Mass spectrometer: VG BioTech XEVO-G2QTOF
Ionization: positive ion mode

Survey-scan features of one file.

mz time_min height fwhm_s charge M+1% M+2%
402.169 3.58 7.4e2 1 - - -
646.198 3.58 5.7e2 4 1 52 -
355.102 3.59 1.1e3 4 - - -
541.200 3.59 7.1e2 2 - - -
519.212 3.59 6.8e2 0 - - -
625.174 3.59 9.8e2 2 - - -
465.182 3.59 6.7e2 2 - - -
541.210 3.59 6.6e2 1 - - -
627.165 3.60 9.0e2 1 - - -
419.173 3.60 8.2e2 1 - - -
383.144 3.60 6.0e2 1 - - -
266.115 3.60 5.1e2 1 - - -
369.127 3.60 6.6e2 3 - - -
525.194 3.60 5.6e2 1 - - -
173.060 3.60 9.6e2 1 - - -
465.189 3.60 6.0e2 1 - - -
235.096 3.60 1.1e3 3 - - -
289.084 3.60 9.7e2 1 - - -
781.220 3.60 5.5e2 2 - - -
330.110 3.61 7.6e2 2 - - -
668.241 3.61 5.8e2 1 - - -
760.305 3.61 5.3e2 2 - - -
418.162 3.61 5.3e2 1 - - -
627.151 3.61 5.3e2 1 1 63 -
191.143 3.62 8.5e2 4 - - -
725.249 3.62 7.9e2 3 - - -
419.169 3.62 6.4e2 1 - - -
110.020 3.62 6.0e2 3 - - -
781.236 3.62 7.3e2 1 - - -
225.148 3.62 8.8e2 1 - - -
648.211 3.62 1.5e3 5 - - -
271.072 3.62 1.1e3 2 - - -
620.263 3.63 5.3e2 1 - - -
289.082 3.63 1.3e3 2 - - -
935.255 3.63 5.9e2 1 - - -
158.962 3.63 1.2e3 14 - - -
620.250 3.64 6.5e2 2 - - -
155.106 3.64 5.4e2 4 - - -
449.109 3.64 6.6e2 4 - - -
610.194 3.65 8.4e2 3 - - -
624.283 3.67 1.4e3 2 - - -
649.218 3.67 6.7e2 2 - - -
451.122 3.67 6.1e2 2 - - -
668.224 3.67 1.0e3 3 - - -
373.064 3.67 6.0e2 3 - - -
625.154 3.67 7.5e2 3 - - -
652.238 3.68 7.3e2 4 - - -
523.190 3.68 9.4e2 2 - - -
622.270 3.68 8.2e2 3 - - -
373.071 3.68 6.2e2 2 - - -
391.079 3.68 1.0e3 3 - - -
224.165 3.68 8.1e2 3 - - -
622.259 3.68 7.1e2 3 - - -
294.102 3.68 6.4e2 3 - - -
463.079 3.68 5.1e2 1 - - -
625.163 3.68 8.6e2 2 - - -
734.308 3.68 5.6e2 1 - - -
463.087 3.68 6.8e2 2 - - -
624.284 3.69 1.2e3 1 - - -
303.049 3.69 5.2e2 3 - - -
648.217 3.69 8.7e2 1 - - -
183.138 3.69 6.5e2 5 - - -
361.143 3.69 6.0e2 2 - - -
147.044 3.69 1.5e3 5 - - -
734.331 3.69 5.3e2 2 - - -
225.148 3.70 1.0e3 2 - - -
240.157 3.70 6.1e2 1 - - -
624.288 3.70 1.0e3 2 - - -
387.199 3.70 1.2e3 2 - - -
523.194 3.70 8.8e2 1 1 38 -
705.246 3.70 7.1e2 1 - - -
477.222 3.70 6.8e2 1 - - -
648.201 3.70 5.3e2 1 - - -
666.216 3.71 1.4e3 2 - - -
209.152 3.71 8.0e2 2 - - -
305.151 3.71 7.5e2 3 - - -
294.102 3.71 5.1e2 1 - - -
432.259 3.71 7.0e2 1 - - -
319.046 3.71 6.4e2 3 - - -
235.179 3.72 5.9e2 1 - - -
305.145 3.72 5.6e2 1 - - -
665.205 3.72 1.2e3 1 - - -
852.281 3.72 8.8e2 2 1 47 17
189.128 3.72 1.2e3 3 - - -
209.156 3.72 8.0e2 3 - - -
343.130 3.72 5.5e2 2 - - -
636.241 3.72 6.0e2 1 - - -
209.116 3.73 6.4e2 1 - - -
240.162 3.73 6.4e2 1 - - -
706.230 3.73 6.3e2 1 - - -
208.141 3.73 5.4e2 3 - - -
852.291 3.73 8.6e2 1 - - -
538.210 3.73 1.4e3 3 - - -
936.249 3.73 8.9e2 2 1 34 -
323.114 3.73 1.3e3 5 - - -
425.157 3.73 1.2e3 2 - - -
936.273 3.73 1.6e3 1 - - -
373.069 3.73 6.1e2 2 - - -
432.263 3.73 5.5e2 1 - - -
695.232 3.74 7.1e2 1 - - -
665.213 3.74 1.0e3 1 - - -
836.287 3.74 6.9e2 0 1 57 -
240.160 3.74 5.4e2 1 - - -
918.238 3.74 1.2e3 4 - - -
391.078 3.74 9.6e2 2 - - -
387.200 3.74 8.8e2 3 - - -
515.230 3.74 6.3e2 1 - - -
517.128 3.74 5.3e2 1 - - -
641.170 3.75 1.5e3 2 1 32 -
549.250 3.75 7.9e2 2 1 35 -
695.217 3.75 5.8e2 1 - - -
666.222 3.75 5.5e2 1 - - -
613.163 3.75 5.2e2 2 - - -
706.250 3.75 1.7e3 1 - - -
515.220 3.75 6.5e2 1 - - -
936.269 3.75 1.4e3 1 - - -
630.201 3.75 1.2e3 3 1 47 -
707.229 3.75 8.1e2 1 - - -
919.256 3.75 6.2e2 1 - - -
524.204 3.75 5.5e2 1 - - -
524.189 3.76 7.7e2 1 - - -
357.139 3.76 5.2e2 0 - - -
1099.425 3.76 6.6e2 1 - - -
391.082 3.76 5.7e2 1 - - -
209.156 3.76 5.4e2 1 - - -
209.152 3.76 6.4e2 1 - - -
448.095 3.76 5.2e2 1 - - -
836.280 3.76 7.2e2 2 - - -
417.155 3.77 1.4e3 1 - - -
209.118 3.77 9.0e2 4 - - -
1100.423 3.77 5.8e2 1 1 64 -
707.242 3.77 8.0e2 3 - - -
1099.393 3.77 7.6e2 2 - - -
668.240 3.77 6.1e2 2 1 42 -
637.250 3.77 6.0e2 1 - - -
448.102 3.77 1.1e3 1 - - -
641.186 3.77 6.7e2 2 - - -
440.250 3.77 1.8e3 2 - - -
636.250 3.77 1.7e3 3 - - -
1100.410 3.77 7.5e2 2 - - -
449.111 3.77 7.0e2 2 - - -
618.237 3.77 6.4e2 2 1 50 -
401.160 3.77 5.8e2 3 - - -
163.060 3.77 5.6e2 2 - - -
355.100 3.77 5.4e2 1 - - -
191.143 3.77 5.1e2 1 - - -
137.096 3.77 1.4e3 3 - - -
259.082 3.77 6.7e2 2 - - -
936.270 3.78 1.0e3 1 - - -
145.049 3.78 6.3e2 3 - - -
323.110 3.78 5.8e2 3 - - -
917.238 3.78 1.4e3 1 - - -
931.255 3.78 7.7e2 3 - - -
448.110 3.78 6.5e2 3 - - -
387.205 3.78 5.4e2 2 1 25 -
225.150 3.78 1.4e3 2 - - -
107.086 3.78 6.1e2 1 - - -
295.102 3.78 1.8e3 2 - - -
917.258 3.78 1.3e3 3 1 49 -
440.245 3.78 1.3e3 1 1 31 -
417.162 3.78 1.2e3 2 - - -
315.134 3.78 8.9e2 2 - - -
177.057 3.78 7.2e2 1 - - -
706.229 3.79 1.1e3 1 - - -
435.151 3.79 1.1e3 1 - - -
612.158 3.79 5.2e2 1 - - -
916.281 3.79 9.8e2 1 - - -
963.268 3.79 8.3e2 1 - - -
618.238 3.79 6.1e2 1 - - -
259.088 3.79 5.3e2 1 - - -
339.110 3.80 7.8e2 2 - - -
793.259 3.80 1.1e3 1 - - -
590.176 3.80 9.7e2 3 - - -
412.230 3.80 9.2e2 1 - - -
295.100 3.81 8.3e2 1 - - -
481.162 3.81 6.4e2 1 - - -
706.238 3.81 5.1e2 1 - - -
412.207 3.81 7.9e2 1 - - -
417.158 3.81 5.1e2 1 - - -
481.182 3.81 1.5e3 2 - - -
359.168 3.81 1.1e3 3 1 27 -
793.224 3.81 6.5e2 1 - - -
590.189 3.82 1.4e3 3 - - -
582.323 3.82 6.2e2 1 - - -
932.238 3.82 1.2e3 3 - - -
756.429 3.82 5.5e2 2 - - -
793.247 3.82 1.5e3 3 - - -
705.246 3.82 6.9e2 1 - - -
517.129 3.82 5.4e2 1 - - -
917.272 3.82 5.1e2 1 - - -
666.216 3.82 5.9e2 1 - - -
951.282 3.83 9.7e2 2 1 37 -
837.297 3.83 7.0e2 1 - - -
602.248 3.83 6.5e2 1 - - -
794.256 3.83 6.3e2 3 1 32 -
623.250 3.83 5.8e2 1 - - -
917.249 3.83 5.8e2 2 1 50 -
652.235 3.83 5.7e2 2 - - -
794.237 3.83 5.6e2 1 - - -
1042.393 3.83 1.8e3 3 1 43 -
932.249 3.83 1.3e3 1 - - -
189.124 3.83 6.3e2 2 - - -
986.324 3.83 6.2e2 1 - - -
1006.366 3.83 5.8e2 2 1 40 -
1180.444 3.83 1.6e3 1 - - -
665.213 3.83 9.1e2 3 - - -
986.304 3.83 7.6e2 1 - - -
534.260 3.84 1.6e3 1 - - -
793.262 3.84 1.1e3 1 - - -
916.256 3.84 7.9e2 2 - - -
666.207 3.84 7.1e2 1 - - -
1182.458 3.84 1.1e3 1 - - -
227.118 3.84 9.6e2 3 2 34 -
1002.304 3.84 8.6e2 1 - - -
837.285 3.84 8.1e2 1 1 49 -
603.253 3.84 6.1e2 1 - - -
151.112 3.84 8.8e2 3 - - -
793.231 3.84 7.7e2 1 - - -
1181.462 3.85 1.7e3 2 - - -
301.625 3.85 7.8e2 2 - - -
1002.286 3.85 6.2e2 0 1 41 -
130.966 3.85 5.3e2 3 - - -
666.222 3.85 1.3e3 2 - - -
1182.488 3.85 6.5e2 1 - - -
189.127 3.85 8.8e2 4 - - -
1042.372 3.85 8.1e2 2 - - -
1037.414 3.85 6.1e2 1 - - -
646.189 3.85 5.5e2 2 - - -
837.311 3.85 5.3e2 2 - - -
1043.415 3.85 5.2e2 1 - - -
965.288 3.85 7.7e2 1 - - -
648.130 3.85 7.2e2 1 - - -
425.161 3.85 1.4e3 2 - - -
648.153 3.85 6.4e2 1 - - -
387.202 3.85 1.2e3 2 1 17 -
602.249 3.85 9.5e2 0 - - -
621.254 3.86 1.7e3 2 - - -
652.244 3.86 6.4e2 1 - - -
1003.309 3.86 6.1e2 1 - - -
1094.400 3.86 5.9e2 2 - - -
293.108 3.86 5.4e2 1 - - -
837.299 3.86 8.7e2 1 1 40 -
855.331 3.86 7.6e2 3 - - -
1094.431 3.86 5.7e2 2 - - -
1164.339 3.86 6.8e2 2 - - -
666.210 3.86 6.0e2 2 - - -
1115.420 3.86 5.7e2 2 - - -
777.250 3.86 9.0e2 1 - - -
1037.424 3.87 1.2e3 1 - - -
664.224 3.87 8.4e2 1 - - -
305.152 3.87 6.1e2 2 - - -
793.271 3.87 6.0e2 1 - - -
604.269 3.87 5.7e2 1 - - -
633.205 3.87 8.5e2 1 - - -
1115.398 3.87 6.7e2 2 - - -
834.273 3.87 1.1e3 2 - - -
1114.416 3.87 1.2e3 3 - - -
572.266 3.87 9.6e2 2 1 32 -
602.239 3.87 7.0e2 1 - - -
1360.459 3.87 5.2e2 2 1 76 -
1298.439 3.88 1.2e3 1 - - -
777.236 3.88 1.1e3 1 - - -
604.258 3.88 7.9e2 4 - - -
623.248 3.88 5.3e2 1 - - -
1002.304 3.88 1.2e3 2 1 40 -
533.263 3.88 8.7e2 1 - - -
1016.334 3.88 6.8e2 1 - - -
778.274 3.88 5.7e2 1 - - -
604.247 3.88 8.5e2 1 - - -
387.196 3.88 6.3e2 1 - - -
648.510 3.89 7.6e2 1 - - -
649.148 3.89 9.4e2 3 - - -
572.273 3.89 5.9e2 2 - - -
1037.417 3.89 1.0e3 0 - - -
1002.317 3.89 9.4e2 3 - - -
664.193 3.89 5.3e2 1 - - -
1018.336 3.89 5.6e2 1 - - -
932.254 3.89 5.6e2 1 - - -
1259.376 3.89 6.8e2 1 1 70 -
664.214 3.89 5.4e2 1 - - -
1258.354 3.90 1.5e3 2 - - -
604.213 3.90 6.0e2 1 - - -
970.382 3.90 1.0e3 1 - - -
604.237 3.90 7.7e2 1 - - -
1037.425 3.90 5.6e2 1 1 57 -
778.265 3.90 1.4e3 1 - - -
1296.379 3.90 1.3e3 1 - - -
634.222 3.90 1.3e3 2 - - -
1016.344 3.90 1.1e3 1 1 92 -
1017.308 3.90 8.8e2 1 1 72 -
1298.398 3.90 6.5e2 1 - - -
1123.384 3.90 1.0e3 1 1 37 -
579.196 3.90 6.4e2 1 - - -
604.263 3.90 5.8e2 1 - - -
1258.393 3.91 8.4e2 1 - - -
1459.423 3.91 7.3e2 1 - - -
1103.380 3.91 6.0e2 1 1 57 -
778.240 3.91 1.1e3 1 - - -
164.071 3.91 1.8e3 3 - - -
889.286 3.91 9.6e2 2 - - -
1124.395 3.91 6.6e2 2 - - -
963.279 3.91 6.4e2 3 - - -
321.145 3.91 1.4e3 3 - - -
604.225 3.91 1.0e3 1 - - -
183.086 3.91 5.8e2 1 - - -
620.240 3.91 5.1e2 1 - - -
606.272 3.92 9.9e2 3 - - -
1181.458 3.92 8.1e2 1 - - -
303.050 3.92 1.6e3 3 - - -
465.101 3.92 1.1e3 3 - - -
588.263 3.92 1.0e3 2 - - -
948.317 3.92 6.2e2 1 - - -
633.233 3.92 9.9e2 0 - - -
1016.296 3.92 8.9e2 1 - - -
971.339 3.92 5.3e2 2 - - -
633.206 3.92 1.2e3 1 - - -
612.157 3.92 7.0e2 4 - - -
648.113 3.92 6.8e2 1 - - -
579.189 3.92 6.4e2 1 - - -
625.292 3.93 1.3e3 2 - - -
293.106 3.93 1.2e3 1 - - -
1123.405 3.93 6.1e2 1 - - -
183.083 3.93 5.8e2 2 - - -
766.296 3.93 8.8e2 1 1 34 -
633.219 3.93 1.4e3 1 - - -
579.211 3.93 6.2e2 1 - - -
147.044 3.93 6.1e2 2 - - -
293.102 3.93 1.8e3 3 - - -
606.263 3.93 6.5e2 2 - - -
627.178 3.93 5.5e2 1 - - -
769.329 3.93 5.1e2 1 1 52 -
949.259 3.93 6.7e2 1 - - -
777.268 3.94 6.6e2 2 1 44 -
372.205 3.94 5.6e2 2 - - -
949.311 3.94 7.0e2 2 - - -
666.229 3.94 5.4e2 1 - - -
612.179 3.94 5.6e2 1 - - -
137.096 3.94 1.3e3 3 - - -
768.324 3.95 1.5e3 2 - - -
767.322 3.95 6.3e2 1 - - -
130.967 3.95 5.1e2 4 - - -
483.201 3.95 1.1e3 1 - - -
435.165 3.95 8.5e2 2 - - -
303.046 3.95 6.0e2 1 - - -
158.002 3.95 5.5e2 1 - - -
364.155 3.95 5.3e2 1 - - -
651.236 3.95 1.7e3 1 - - -
363.140 3.95 1.5e3 1 - - -
525.209 3.95 1.1e3 3 1 28 -
766.324 3.95 7.1e2 1 - - -
632.197 3.95 6.6e2 1 - - -
511.187 3.95 5.4e2 2 - - -
433.122 3.96 8.5e2 1 - - -
163.133 3.96 6.9e2 1 - - -
534.268 3.96 5.6e2 2 - - -
652.236 3.96 9.9e2 1 1 24 -
766.306 3.96 8.1e2 1 - - -
890.290 3.96 7.9e2 4 - - -
889.286 3.97 1.5e3 2 - - -
949.288 3.97 1.2e3 3 - - -
225.149 3.97 1.2e3 1 - - -
225.167 3.97 5.2e2 1 - - -
666.222 3.97 1.3e3 2 - - -
583.321 3.97 6.4e2 1 - - -
682.223 3.97 5.4e2 2 - - -
933.253 3.97 9.7e2 3 - - -
613.198 3.97 5.7e2 1 - - -
620.251 3.97 5.1e2 4 - - -
627.174 3.98 6.6e2 1 - - -
664.207 3.98 9.9e2 2 1 44 -
579.202 3.98 6.5e2 3 - - -
253.144 3.98 5.9e2 3 - - -
977.267 3.98 6.0e2 1 - - -
934.263 3.98 5.2e2 2 - - -
164.071 3.99 1.1e3 3 - - -
417.160 3.99 7.4e2 1 - - -
889.306 3.99 6.4e2 2 - - -
163.039 3.99 1.4e3 9 - - -
636.244 3.99 7.4e2 1 - - -
889.271 3.99 6.6e2 1 - - -
933.268 3.99 1.2e3 3 - - -
666.209 3.99 7.0e2 1 - - -
206.081 3.99 1.1e3 3 - - -
227.166 3.99 9.0e2 2 1 20 -
534.262 4.00 1.3e3 1 - - -
633.219 4.00 1.3e3 1 - - -
583.155 4.00 8.0e2 2 - - -
435.123 4.00 5.4e2 1 - - -
579.198 4.00 5.4e2 1 - - -
151.112 4.00 6.3e2 2 - - -
634.221 4.01 9.7e2 2 - - -
636.246 4.01 1.4e3 3 - - -
664.197 4.01 6.6e2 1 - - -
163.147 4.01 6.2e2 1 - - -
1182.480 4.01 6.2e2 2 1 58 -
435.128 4.01 1.1e3 2 - - -
417.154 4.01 1.0e3 5 - - -
579.207 4.01 8.2e2 3 - - -
668.236 4.01 7.2e2 3 - - -
1184.478 4.01 8.3e2 1 - - -
